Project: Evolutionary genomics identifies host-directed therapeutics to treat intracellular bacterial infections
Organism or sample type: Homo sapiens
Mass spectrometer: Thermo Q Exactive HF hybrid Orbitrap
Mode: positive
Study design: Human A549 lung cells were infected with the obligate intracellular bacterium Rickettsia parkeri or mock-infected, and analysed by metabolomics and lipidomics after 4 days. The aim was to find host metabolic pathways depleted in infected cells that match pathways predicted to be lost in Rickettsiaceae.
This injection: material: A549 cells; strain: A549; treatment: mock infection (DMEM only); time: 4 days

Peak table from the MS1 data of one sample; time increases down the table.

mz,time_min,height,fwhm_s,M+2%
611.5402,4.78,1.2e6,5,-
882.5987,4.78,3.2e6,3,-
888.5974,4.78,2.5e6,4,-
798.5290,4.78,1.4e6,4,-
708.4954,4.78,1.1e6,3,-
1500.1004,4.79,1.0e7,4,42
774.5285,4.79,4.0e6,5,-
734.5709,4.79,3.3e6,2,-
835.5895,4.79,2.4e6,7,-
916.5903,4.79,2.1e6,6,-
1470.0713,4.79,1.9e6,6,-
1408.0714,4.79,1.7e6,6,-
638.4751,4.79,1.5e6,4,-
804.5517,4.79,1.4e6,3,-
819.6620,4.79,1.1e6,2,-
777.6125,4.79,9.4e5,2,-
759.5912,4.80,5.6e6,4,28
1463.0854,4.80,3.9e6,3,-
1436.0690,4.80,3.1e6,2,-
1472.1019,4.80,3.0e6,3,-
1496.0904,4.80,1.8e6,3,-
1589.1322,4.80,1.3e6,3,-
794.5705,4.80,1.1e7,6,-
1538.1138,4.80,8.7e6,6,43
570.5471,4.80,6.0e6,3,-
856.5850,4.80,5.2e6,4,-
1446.0907,4.80,3.8e6,8,-
1526.1148,4.80,2.4e6,5,-
746.5132,4.80,2.4e6,4,-
817.5923,4.80,1.9e6,4,-
1557.1062,4.80,1.4e6,4,-
1451.0790,4.80,1.2e6,3,-
812.5418,4.81,5.6e6,4,-
365.3048,4.81,1.1e6,4,-
861.5491,4.82,9.9e6,5,-
736.5850,4.82,2.9e6,3,-
749.5167,4.82,2.6e6,6,-
863.5549,4.82,1.9e6,5,-
1421.1060,4.83,9.7e6,2,44
704.6350,4.83,1.1e7,5,-
702.4984,4.83,6.6e6,5,-
725.5549,4.83,5.5e6,5,-
1462.1268,4.83,5.4e6,4,-
704.2570,4.83,2.7e6,3,-
708.8505,4.83,1.9e6,4,-
707.5833,4.84,7.6e6,5,-
1564.1181,4.85,1.1e7,5,40
1393.1117,4.85,6.2e6,4,55
703.2823,4.85,3.6e6,5,-
819.5930,4.85,2.7e6,9,-
1407.0407,4.85,2.1e6,3,-
351.7807,4.85,1.3e6,2,-
862.5522,4.85,6.3e6,6,-
928.5913,4.85,5.4e6,4,-
1419.1241,4.85,4.4e6,5,-
726.5600,4.85,2.6e6,5,-
1418.1122,4.85,1.9e6,2,-
351.5295,4.85,1.7e6,2,-
351.5401,4.85,1.5e6,3,-
703.2745,4.86,3.2e6,3,-
703.8560,4.86,2.6e6,2,-
720.5167,4.87,2.5e6,5,-
757.5154,4.87,2.0e6,5,-
1509.1363,4.88,1.1e7,3,50
1467.0990,4.88,3.9e6,3,-
703.9348,4.88,3.7e6,3,-
688.5273,4.89,1.1e7,4,-
1590.1320,4.89,5.8e6,3,-
1562.1133,4.89,5.1e6,3,-
676.5274,4.89,3.2e6,3,-
696.4965,4.89,3.0e6,5,-
862.6223,4.90,3.5e6,3,-
904.5380,4.90,2.1e6,2,-
628.5374,4.91,7.9e6,4,-
1593.0936,4.91,3.2e6,2,-
807.6601,4.91,2.8e6,2,-
664.4915,4.92,6.9e6,5,-
818.5889,4.92,5.5e6,9,-
1543.0761,4.92,5.3e6,2,-
706.6526,4.92,4.3e6,3,-
930.6039,4.92,3.3e6,7,-
793.6409,4.92,2.3e6,3,-
577.5190,4.92,6.6e6,4,-
1470.0811,4.92,5.1e6,3,-
701.3222,4.92,2.4e6,4,-
549.4868,4.92,2.0e6,7,-
711.8451,4.92,2.0e6,2,-
707.5994,4.93,9.5e6,5,-
705.4546,4.93,6.0e6,2,-
1436.0673,4.93,2.7e6,3,-
1588.1265,4.93,1.7e6,3,-
728.5210,4.94,7.9e6,3,-
1446.0820,4.94,2.8e6,2,-
353.2615,4.94,2.4e6,2,-
1526.1160,4.94,2.4e6,5,-
764.5912,4.94,8.9e6,2,-
1420.0659,4.94,4.5e6,2,-
728.5581,4.94,4.2e6,3,-
1496.1043,4.94,4.1e6,3,-
353.0227,4.94,2.0e6,2,-
